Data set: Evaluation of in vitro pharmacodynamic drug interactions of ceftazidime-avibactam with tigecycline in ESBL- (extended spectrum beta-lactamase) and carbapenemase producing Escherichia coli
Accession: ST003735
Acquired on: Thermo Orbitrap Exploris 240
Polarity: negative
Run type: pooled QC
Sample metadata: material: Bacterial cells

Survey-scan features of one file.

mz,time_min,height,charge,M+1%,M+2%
146.9662,6.11,1.1e6,-,-,-
167.8518,6.11,4.1e5,-,-,-
226.8712,6.11,2.2e5,-,-,-
291.7928,6.11,1.8e5,-,-,-
289.7947,6.11,1.1e5,-,-,-
267.7482,6.12,1.7e6,-,-,-
239.8049,6.12,1.4e6,-,-,-
269.7461,6.12,1.2e6,-,-,-
265.7502,6.12,8.0e5,-,-,-
241.8024,6.13,2.1e6,1,4,75
271.7438,6.13,3.7e5,-,-,-
287.7498,6.13,3.6e5,-,-,-
78.9190,6.13,1.6e5,-,-,-
247.7955,6.13,1.4e5,-,-,-
311.6979,6.14,4.1e5,-,-,-
285.7522,6.14,3.7e5,-,-,-
264.7265,6.14,2.1e5,-,-,-
289.7476,6.14,1.9e5,-,-,-
309.6999,6.14,1.5e5,-,-,-
220.7671,6.15,2.1e6,-,-,-
212.7860,6.15,1.4e6,-,-,-
260.7307,6.15,1.2e6,1,6,53
258.7331,6.15,1.0e6,-,-,-
226.7612,6.15,8.7e5,-,-,-
167.8518,6.15,5.3e5,-,-,-
245.7983,6.15,5.2e5,-,-,-
256.7355,6.15,4.5e5,-,-,-
313.6959,6.15,4.1e5,-,-,-
306.6783,6.15,2.0e5,-,-,-
80.9169,6.15,2.0e5,-,-,-
315.6939,6.15,1.8e5,-,-,-
283.7545,6.15,1.8e5,-,-,-
304.6807,6.15,1.8e5,-,-,-
302.6828,6.15,1.6e5,-,-,-
293.7909,6.15,1.0e5,-,-,-
169.8498,6.16,7.3e5,-,-,-
218.7784,6.16,6.9e5,1,11,45
182.8107,6.16,5.0e5,-,-,-
171.8480,6.16,2.3e5,-,-,-
168.8365,6.17,1.9e6,-,-,-
